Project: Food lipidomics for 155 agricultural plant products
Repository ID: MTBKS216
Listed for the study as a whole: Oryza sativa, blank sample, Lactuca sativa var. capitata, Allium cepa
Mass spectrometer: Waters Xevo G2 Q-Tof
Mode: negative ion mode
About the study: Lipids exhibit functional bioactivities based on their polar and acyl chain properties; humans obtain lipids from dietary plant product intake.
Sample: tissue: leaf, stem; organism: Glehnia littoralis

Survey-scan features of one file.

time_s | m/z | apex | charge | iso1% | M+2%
425 | 1030.792 | 2.1e2 | - | - | -
425 | 785.583 | 1.9e2 | - | - | -
425 | 180.859 | 1.9e2 | - | - | -
425 | 916.709 | 5.4e2 | - | - | -
425 | 1012.794 | 4.9e2 | - | - | -
425 | 255.823 | 2.9e2 | - | - | -
425 | 115.921 | 2.0e2 | - | - | -
425 | 1470.978 | 4.8e2 | - | - | -
425 | 129.021 | 2.0e2 | - | - | -
425 | 162.844 | 3.2e2 | - | - | -
425 | 324.712 | 3.1e2 | - | - | -
426 | 915.725 | 6.1e2 | - | - | -
426 | 257.820 | 4.9e2 | - | - | -
426 | 962.781 | 4.9e2 | - | - | -
426 | 575.470 | 3.6e2 | - | - | -
426 | 937.547 | 2.8e2 | - | - | -
426 | 159.973 | 2.7e2 | - | - | -
426 | 669.444 | 2.6e2 | - | - | -
426 | 142.887 | 2.0e2 | - | - | -
426 | 139.048 | 2.0e2 | - | - | -
427 | 1445.956 | 2.3e2 | - | - | -
427 | 1029.787 | 3.4e2 | - | - | -
427 | 160.843 | 2.9e2 | - | - | -
427 | 762.593 | 7.2e2 | - | - | -
427 | 320.716 | 3.5e2 | - | - | -
427 | 1036.803 | 2.0e2 | - | - | -
427 | 962.765 | 8.4e2 | - | - | -
427 | 1055.832 | 2.2e2 | - | - | -
428 | 696.470 | 7.2e2 | - | - | -
428 | 1053.808 | 4.4e2 | - | - | -
428 | 144.018 | 2.1e2 | - | - | -
428 | 680.556 | 8.5e2 | - | - | -
428 | 763.607 | 3.9e2 | - | - | -
428 | 142.883 | 2.9e2 | - | - | -
428 | 187.943 | 1.8e2 | - | - | -
428 | 148.051 | 3.0e2 | - | - | -
428 | 699.506 | 1.9e2 | - | - | -
428 | 1470.951 | 7.8e2 | - | - | -
428 | 1011.782 | 2.7e2 | - | - | -
428 | 300.209 | 2.2e2 | - | - | -
429 | 697.489 | 3.6e2 | - | - | -
429 | 575.463 | 3.0e2 | - | - | -
429 | 963.759 | 5.2e2 | - | - | -
429 | 786.608 | 3.4e2 | - | - | -
429 | 106.041 | 3.4e2 | - | - | -
429 | 937.536 | 2.1e2 | - | - | -
429 | 171.065 | 1.8e2 | - | - | -
429 | 144.881 | 7.5e2 | - | - | -
429 | 681.566 | 5.6e2 | - | - | -
429 | 1043.790 | 2.6e2 | - | - | -
430 | 1070.826 | 4.2e2 | - | - | -
430 | 992.823 | 1.9e2 | - | - | -
430 | 937.525 | 4.3e2 | - | - | -
430 | 802.562 | 2.9e2 | - | - | -
430 | 123.055 | 2.6e2 | - | - | -
430 | 983.760 | 2.1e2 | - | - | -
430 | 699.489 | 2.6e2 | - | - | -
430 | 910.480 | 2.1e2 | - | - | -
430 | 135.018 | 1.9e2 | - | - | -
430 | 1423.965 | 7.4e2 | - | - | -
430 | 221.844 | 6.8e2 | - | - | -
430 | 559.443 | 2.4e2 | - | - | -
430 | 756.440 | 2.3e2 | - | - | -
430 | 133.042 | 2.2e2 | - | - | -
430 | 182.843 | 2.2e2 | - | - | -
430 | 162.838 | 2.0e2 | - | - | -
430 | 1013.807 | 2.0e2 | - | - | -
431 | 947.787 | 8.0e2 | - | - | -
431 | 796.631 | 7.1e2 | 1 | 28 | -
431 | 144.921 | 2.8e2 | - | - | -
431 | 134.033 | 2.8e2 | - | - | -
431 | 762.600 | 2.6e2 | - | - | -
431 | 611.472 | 4.3e2 | - | - | -
431 | 137.026 | 2.9e2 | - | - | -
431 | 300.205 | 2.4e2 | - | - | -
431 | 818.599 | 3.4e2 | - | - | -
431 | 136.050 | 2.8e2 | - | - | -
432 | 1446.943 | 2.4e2 | - | - | -
432 | 199.804 | 4.3e2 | - | - | -
432 | 299.203 | 8.0e2 | - | - | -
432 | 939.533 | 3.4e2 | - | - | -
432 | 144.057 | 1.9e2 | - | - | -
432 | 106.044 | 3.2e2 | - | - | -
432 | 1547.934 | 2.0e2 | - | - | -
433 | 142.884 | 3.1e2 | - | - | -
433 | 951.522 | 2.2e2 | - | - | -
433 | 169.877 | 1.8e2 | - | - | -
433 | 1038.833 | 2.2e2 | - | - | -
433 | 1425.962 | 2.4e2 | - | - | -
433 | 293.174 | 2.3e2 | - | - | -
434 | 121.040 | 2.2e2 | - | - | -
434 | 796.629 | 2.0e2 | - | - | -
434 | 122.038 | 2.0e2 | - | - | -
434 | 1448.959 | 7.7e2 | - | - | -
434 | 1450.997 | 6.2e2 | - | - | -
434 | 199.805 | 4.3e2 | - | - | -
434 | 962.774 | 6.5e2 | 1 | 69 | -
434 | 649.618 | 2.6e2 | - | - | -
434 | 191.016 | 3.1e2 | - | - | -
434 | 121.031 | 3.0e2 | - | - | -
434 | 257.825 | 1.9e2 | - | - | -
434 | 181.050 | 1.8e2 | - | - | -
435 | 697.474 | 5.8e2 | - | - | -
435 | 1038.778 | 2.9e2 | - | - | -
435 | 1036.816 | 2.5e2 | - | - | -
435 | 1450.974 | 8.2e2 | - | - | -
435 | 696.478 | 2.6e2 | - | - | -
435 | 819.607 | 3.4e2 | - | - | -
435 | 101.933 | 2.3e2 | - | - | -
435 | 324.709 | 2.2e2 | - | - | -
435 | 144.880 | 7.6e2 | - | - | -
435 | 991.798 | 5.4e2 | - | - | -
435 | 673.478 | 3.4e2 | - | - | -
435 | 286.759 | 3.2e2 | - | - | -
436 | 146.033 | 3.3e2 | - | - | -
436 | 1451.980 | 3.5e2 | - | - | -
436 | 937.533 | 3.4e2 | 1 | 83 | -
436 | 182.837 | 2.1e2 | - | - | -
436 | 669.448 | 2.1e2 | - | - | -
436 | 109.040 | 7.7e2 | - | - | -
436 | 123.055 | 3.1e2 | - | - | -
437 | 696.468 | 3.8e2 | - | - | -
437 | 832.670 | 2.3e2 | - | - | -
437 | 221.845 | 3.4e2 | - | - | -
437 | 1035.816 | 2.7e2 | - | - | -
437 | 148.053 | 1.8e2 | - | - | -
437 | 997.787 | 4.5e2 | - | - | -
437 | 695.473 | 4.2e2 | - | - | -
437 | 162.839 | 2.9e2 | - | - | -
437 | 1088.868 | 2.4e2 | - | - | -
438 | 962.764 | 3.9e2 | - | - | -
438 | 146.966 | 2.2e2 | - | - | -
438 | 831.677 | 2.1e2 | - | - | -
438 | 142.881 | 4.1e2 | - | - | -
438 | 320.717 | 4.0e2 | - | - | -
438 | 219.843 | 7.0e2 | - | - | -
438 | 930.750 | 4.3e2 | - | - | -
438 | 485.285 | 3.3e2 | - | - | -
438 | 119.026 | 2.0e2 | - | - | -
439 | 1066.863 | 3.3e2 | - | - | -
439 | 144.882 | 7.5e2 | - | - | -
439 | 1066.846 | 3.4e2 | - | - | -
439 | 121.039 | 2.4e2 | - | - | -
439 | 101.933 | 2.1e2 | - | - | -
440 | 669.440 | 4.2e2 | - | - | -
441 | 672.468 | 4.8e2 | - | - | -
441 | 157.050 | 2.3e2 | - | - | -
441 | 162.843 | 1.9e2 | - | - | -
443 | 322.716 | 6.1e2 | - | - | -
443 | 115.921 | 3.3e2 | - | - | -
443 | 1043.820 | 1.9e2 | - | - | -
444 | 1497.117 | 3.4e2 | - | - | -
444 | 121.035 | 2.4e2 | - | - | -
444 | 136.052 | 4.4e2 | - | - | -
444 | 1449.959 | 3.5e2 | - | - | -
444 | 106.044 | 2.9e2 | - | - | -
444 | 159.978 | 2.2e2 | - | - | -
444 | 847.665 | 6.7e2 | - | - | -
444 | 990.797 | 5.9e2 | - | - | -
444 | 293.178 | 3.7e2 | - | - | -
444 | 134.895 | 3.3e2 | - | - | -
444 | 1399.972 | 3.1e2 | - | - | -
444 | 1065.854 | 2.8e2 | - | - | -
444 | 1055.813 | 2.6e2 | - | - | -
445 | 322.711 | 4.1e2 | - | - | -
445 | 802.552 | 5.2e2 | - | - | -
445 | 320.717 | 3.7e2 | - | - | -
445 | 1006.794 | 7.9e2 | - | - | -
445 | 1058.855 | 2.2e2 | - | - | -
446 | 142.883 | 5.6e2 | - | - | -
446 | 124.050 | 3.3e2 | - | - | -
446 | 947.779 | 4.6e2 | 1 | 53 | -
446 | 931.722 | 3.5e2 | - | - | -
446 | 611.542 | 2.3e2 | - | - | -
446 | 695.463 | 7.4e2 | - | - | -
446 | 1007.796 | 3.1e2 | - | - | -
446 | 1041.760 | 2.9e2 | - | - | -
447 | 1054.814 | 3.5e2 | - | - | -
447 | 983.771 | 2.3e2 | - | - | -
447 | 199.805 | 4.3e2 | - | - | -
447 | 673.491 | 4.1e2 | - | - | -
447 | 947.797 | 4.4e2 | - | - | -
447 | 1053.804 | 2.7e2 | - | - | -
447 | 937.530 | 2.2e2 | - | - | -
447 | 697.469 | 2.2e2 | - | - | -
447 | 587.478 | 7.6e2 | - | - | -
448 | 221.840 | 5.2e2 | - | - | -
448 | 320.720 | 5.0e2 | - | - | -
448 | 1496.116 | 2.4e2 | - | - | -
448 | 976.809 | 2.7e2 | 1 | 63 | -
448 | 588.471 | 2.0e2 | - | - | -
448 | 587.461 | 7.0e2 | - | - | -
448 | 802.562 | 2.9e2 | - | - | -
449 | 695.473 | 7.8e2 | - | - | -
449 | 1011.790 | 5.0e2 | - | - | -
449 | 107.025 | 3.8e2 | - | - | -
449 | 255.819 | 3.1e2 | - | - | -
449 | 1497.125 | 3.9e2 | - | - | -
449 | 257.823 | 3.4e2 | - | - | -
449 | 992.819 | 4.6e2 | - | - | -
